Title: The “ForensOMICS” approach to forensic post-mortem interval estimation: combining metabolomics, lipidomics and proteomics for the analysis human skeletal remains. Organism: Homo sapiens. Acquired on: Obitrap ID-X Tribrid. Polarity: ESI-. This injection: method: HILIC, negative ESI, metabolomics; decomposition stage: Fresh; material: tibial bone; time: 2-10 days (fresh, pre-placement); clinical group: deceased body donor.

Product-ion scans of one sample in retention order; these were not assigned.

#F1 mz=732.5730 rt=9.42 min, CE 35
m/z:687.576 h:999
m/z:627.519 h:863
m/z:687.431 h:390
m/z:555.335 h:261
m/z:209.138 h:145
m/z:669.565 h:142
m/z:493.171 h:137
m/z:662.057 h:136
m/z:463.288 h:133
m/z:366.145 h:128
m/z:427.729 h:118
m/z:112.985 h:114
m/z:168.112 h:103
m/z:161.982 h:96
m/z:121.850 h:91
m/z:104.895 h:76
m/z:99.944 h:74
m/z:88.904 h:71

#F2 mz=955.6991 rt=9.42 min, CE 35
m/z:909.646 h:999
m/z:777.542 h:519
m/z:819.582 h:257
m/z:317.250 h:86
m/z:624.256 h:78
m/z:599.383 h:71
m/z:255.232 h:70
m/z:431.834 h:68
m/z:155.915 h:58
m/z:194.833 h:58
m/z:219.262 h:56
m/z:139.071 h:48
m/z:102.877 h:35
m/z:98.115 h:33

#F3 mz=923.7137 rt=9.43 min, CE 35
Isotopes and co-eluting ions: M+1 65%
m/z:674.766 h:999
m/z:557.624 h:911
m/z:744.615 h:866
m/z:713.703 h:854
m/z:280.328 h:813
m/z:748.214 h:777
m/z:293.779 h:760
m/z:290.761 h:717
m/z:281.998 h:696
m/z:257.304 h:677
m/z:307.902 h:648
m/z:115.102 h:571
m/z:137.000 h:556

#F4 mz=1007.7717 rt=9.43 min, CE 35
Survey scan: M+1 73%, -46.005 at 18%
m/z:281.247 h:999
m/z:943.792 h:392
m/z:470.821 h:324
m/z:674.993 h:296
m/z:357.767 h:282
m/z:158.154 h:250
m/z:104.910 h:168

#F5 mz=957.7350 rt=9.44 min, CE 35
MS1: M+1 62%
m/z:911.646 h:999
m/z:779.546 h:408
m/z:281.247 h:383
m/z:557.778 h:314
m/z:821.585 h:295
m/z:422.884 h:291
m/z:618.269 h:289
m/z:205.956 h:231
m/z:161.065 h:211

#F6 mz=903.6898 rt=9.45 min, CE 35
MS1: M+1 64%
m/z:811.900 h:999
m/z:577.185 h:882
m/z:691.749 h:839
m/z:278.345 h:827
m/z:621.208 h:826
m/z:326.406 h:825
m/z:490.686 h:824
m/z:160.925 h:771
m/z:158.951 h:738
m/z:141.021 h:595

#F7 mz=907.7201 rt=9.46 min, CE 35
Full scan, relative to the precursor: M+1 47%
m/z:418.038 h:999
m/z:213.138 h:864
m/z:246.990 h:853
m/z:170.151 h:852
m/z:199.040 h:811
m/z:192.935 h:801
m/z:152.990 h:779
m/z:125.123 h:740
m/z:115.144 h:525

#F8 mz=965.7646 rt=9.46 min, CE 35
m/z:281.247 h:999
m/z:255.231 h:919
m/z:901.703 h:255
m/z:153.091 h:142
m/z:289.179 h:139
m/z:534.507 h:118
m/z:548.444 h:115
m/z:793.885 h:114
m/z:652.290 h:113
m/z:251.013 h:107
m/z:217.832 h:105
m/z:741.623 h:105
m/z:394.864 h:105
m/z:237.236 h:104
m/z:423.342 h:102
m/z:399.268 h:99
m/z:241.212 h:91
m/z:149.011 h:88
m/z:230.049 h:88
m/z:145.834 h:78
m/z:109.998 h:78
m/z:126.940 h:72

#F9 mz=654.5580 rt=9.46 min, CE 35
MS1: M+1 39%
m/z:182.180 h:999
m/z:292.934 h:992
m/z:121.107 h:936
m/z:169.930 h:933
m/z:424.426 h:918
m/z:132.960 h:867
m/z:112.915 h:862
m/z:97.881 h:806
m/z:96.048 h:774

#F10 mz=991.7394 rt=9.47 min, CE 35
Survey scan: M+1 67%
m/z:281.247 h:999
m/z:827.648 h:177
m/z:927.719 h:167
m/z:788.459 h:130
m/z:328.795 h:126
m/z:442.736 h:122
m/z:516.857 h:115
m/z:342.937 h:108
m/z:311.124 h:107
m/z:355.370 h:104
m/z:190.204 h:95
m/z:127.091 h:74
m/z:105.955 h:72

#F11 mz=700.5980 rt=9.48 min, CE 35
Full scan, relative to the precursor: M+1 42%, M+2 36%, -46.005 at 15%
m/z:700.600 h:999
m/z:522.342 h:750
m/z:364.064 h:692
m/z:503.291 h:672
m/z:131.061 h:660
m/z:459.914 h:618
m/z:109.110 h:592

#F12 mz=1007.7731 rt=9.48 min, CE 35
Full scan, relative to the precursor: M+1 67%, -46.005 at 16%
m/z:713.483 h:999
m/z:790.425 h:942
m/z:755.802 h:852
m/z:932.923 h:790
m/z:295.236 h:780
m/z:378.749 h:755
m/z:218.241 h:707
m/z:225.893 h:696
m/z:280.828 h:674
m/z:238.908 h:652
m/z:161.829 h:647
m/z:169.180 h:607
m/z:145.888 h:536
m/z:116.873 h:472
m/z:99.069 h:414

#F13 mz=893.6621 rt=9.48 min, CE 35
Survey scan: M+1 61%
m/z:802.398 h:999
m/z:823.245 h:923
m/z:245.019 h:885
m/z:122.163 h:551
m/z:105.993 h:519

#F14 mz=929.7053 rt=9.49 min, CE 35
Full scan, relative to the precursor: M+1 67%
m/z:862.638 h:999
m/z:180.942 h:940
m/z:268.937 h:919
m/z:141.148 h:891
m/z:413.815 h:882
m/z:464.054 h:869
m/z:224.941 h:775
m/z:162.166 h:766
m/z:94.974 h:610
m/z:96.960 h:591
m/z:98.866 h:519

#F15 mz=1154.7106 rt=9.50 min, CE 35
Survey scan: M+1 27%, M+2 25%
m/z:972.735 h:999
m/z:533.797 h:803
m/z:358.762 h:771
m/z:487.967 h:749
m/z:347.706 h:719
m/z:208.149 h:716
m/z:308.818 h:713
m/z:211.230 h:707
m/z:112.985 h:622
m/z:161.188 h:531
m/z:152.128 h:524
m/z:129.128 h:455
m/z:116.053 h:382

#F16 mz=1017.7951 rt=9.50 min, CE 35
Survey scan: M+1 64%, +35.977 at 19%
m/z:281.248 h:999
m/z:435.023 h:610
m/z:673.259 h:590
m/z:226.815 h:459
m/z:112.985 h:449
m/z:179.862 h:419
m/z:200.906 h:412
m/z:213.204 h:410
m/z:133.095 h:364
m/z:162.850 h:364
m/z:162.092 h:360
m/z:107.965 h:312
m/z:107.936 h:310
m/z:100.933 h:297

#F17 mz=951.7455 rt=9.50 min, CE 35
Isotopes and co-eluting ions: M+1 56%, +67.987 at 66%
m/z:281.247 h:999
m/z:255.232 h:657
m/z:741.882 h:474
m/z:605.982 h:434
m/z:830.369 h:404
m/z:278.156 h:401
m/z:673.417 h:388
m/z:499.248 h:373
m/z:509.685 h:367
m/z:457.313 h:365
m/z:175.130 h:355
m/z:147.927 h:347
m/z:197.205 h:339
m/z:221.040 h:316
m/z:127.888 h:300
m/z:101.987 h:257

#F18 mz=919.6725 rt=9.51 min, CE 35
m/z:741.604 h:999
m/z:873.700 h:427
m/z:609.509 h:48
m/z:158.975 h:45
m/z:100.933 h:36
m/z:348.363 h:24
m/z:759.616 h:23
m/z:741.682 h:23
m/z:744.698 h:22
m/z:250.847 h:22
m/z:287.989 h:22
m/z:354.870 h:21
m/z:463.411 h:21

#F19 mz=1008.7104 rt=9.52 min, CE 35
m/z:1008.710 h:999
m/z:972.732 h:521
m/z:962.934 h:299
m/z:893.001 h:277
m/z:591.294 h:243
m/z:137.173 h:201
m/z:128.159 h:179
m/z:144.862 h:177
m/z:134.850 h:171
m/z:112.061 h:145

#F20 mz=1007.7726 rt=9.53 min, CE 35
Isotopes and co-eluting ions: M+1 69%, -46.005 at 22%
m/z:329.170 h:999
m/z:833.692 h:882
m/z:604.834 h:854
m/z:333.200 h:818
m/z:290.734 h:770
m/z:187.996 h:717
m/z:189.809 h:653
m/z:103.042 h:429

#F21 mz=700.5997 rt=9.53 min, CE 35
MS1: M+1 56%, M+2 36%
m/z:700.604 h:999
m/z:654.447 h:948
m/z:283.054 h:610
m/z:532.657 h:608
m/z:446.078 h:583
m/z:375.241 h:582
m/z:124.859 h:581
m/z:290.149 h:545

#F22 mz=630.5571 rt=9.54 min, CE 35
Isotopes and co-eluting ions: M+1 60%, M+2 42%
m/z:178.100 h:999
m/z:584.358 h:976
m/z:509.477 h:883
m/z:171.974 h:845
m/z:256.005 h:845
m/z:627.839 h:800
m/z:617.388 h:786
m/z:314.792 h:772
m/z:91.032 h:743
m/z:309.177 h:739

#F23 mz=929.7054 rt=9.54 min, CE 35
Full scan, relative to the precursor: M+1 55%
m/z:274.781 h:999
m/z:211.063 h:819
m/z:451.885 h:775
m/z:481.231 h:771
m/z:129.937 h:660
m/z:125.843 h:576
m/z:129.106 h:533
m/z:96.889 h:521
m/z:114.069 h:517

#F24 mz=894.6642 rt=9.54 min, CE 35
m/z:848.604 h:999
m/z:570.278 h:869
m/z:746.724 h:739
m/z:413.187 h:730
m/z:227.806 h:712
m/z:293.911 h:673
m/z:381.020 h:664
m/z:332.701 h:648
m/z:149.052 h:643
m/z:275.910 h:618
m/z:142.173 h:614
m/z:159.198 h:536
m/z:132.845 h:509
m/z:122.991 h:488
m/z:99.852 h:381

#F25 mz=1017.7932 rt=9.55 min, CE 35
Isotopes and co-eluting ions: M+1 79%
m/z:281.247 h:999
m/z:206.207 h:742
m/z:382.193 h:730
m/z:127.900 h:691
m/z:216.853 h:655
m/z:235.103 h:653
m/z:279.811 h:651
m/z:210.921 h:606
m/z:175.197 h:573
m/z:169.186 h:550

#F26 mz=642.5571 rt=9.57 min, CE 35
m/z:596.371 h:999
m/z:506.321 h:774
m/z:464.273 h:675
m/z:505.318 h:266
m/z:463.269 h:221
m/z:328.131 h:141
m/z:507.376 h:135
m/z:84.924 h:129
m/z:296.181 h:127
m/z:411.884 h:127
m/z:270.270 h:118
m/z:123.152 h:113
m/z:257.885 h:110

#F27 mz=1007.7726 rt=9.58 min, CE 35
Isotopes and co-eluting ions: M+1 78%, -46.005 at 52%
m/z:440.815 h:999
m/z:346.002 h:909
m/z:286.277 h:838
m/z:306.819 h:816
m/z:309.315 h:816
m/z:301.157 h:815
m/z:318.309 h:757
m/z:164.078 h:748
m/z:298.903 h:733
m/z:206.018 h:621
m/z:142.857 h:551
m/z:133.054 h:524

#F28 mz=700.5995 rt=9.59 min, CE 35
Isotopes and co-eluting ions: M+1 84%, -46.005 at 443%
m/z:654.439 h:999
m/z:522.346 h:844
m/z:358.218 h:746
m/z:292.327 h:667
m/z:96.972 h:651
m/z:214.008 h:605

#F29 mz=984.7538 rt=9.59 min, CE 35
m/z:679.894 h:999
m/z:441.125 h:814
m/z:339.873 h:778
m/z:330.294 h:765
m/z:329.197 h:728
m/z:168.864 h:688
m/z:139.815 h:687
m/z:102.059 h:452

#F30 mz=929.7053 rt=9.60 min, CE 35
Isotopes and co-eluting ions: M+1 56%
m/z:112.985 h:999
m/z:801.676 h:859
m/z:257.723 h:613
m/z:389.994 h:583
m/z:809.521 h:533
m/z:562.557 h:508
m/z:362.894 h:463
m/z:378.279 h:462
m/z:262.930 h:458
m/z:251.200 h:456
m/z:229.171 h:407
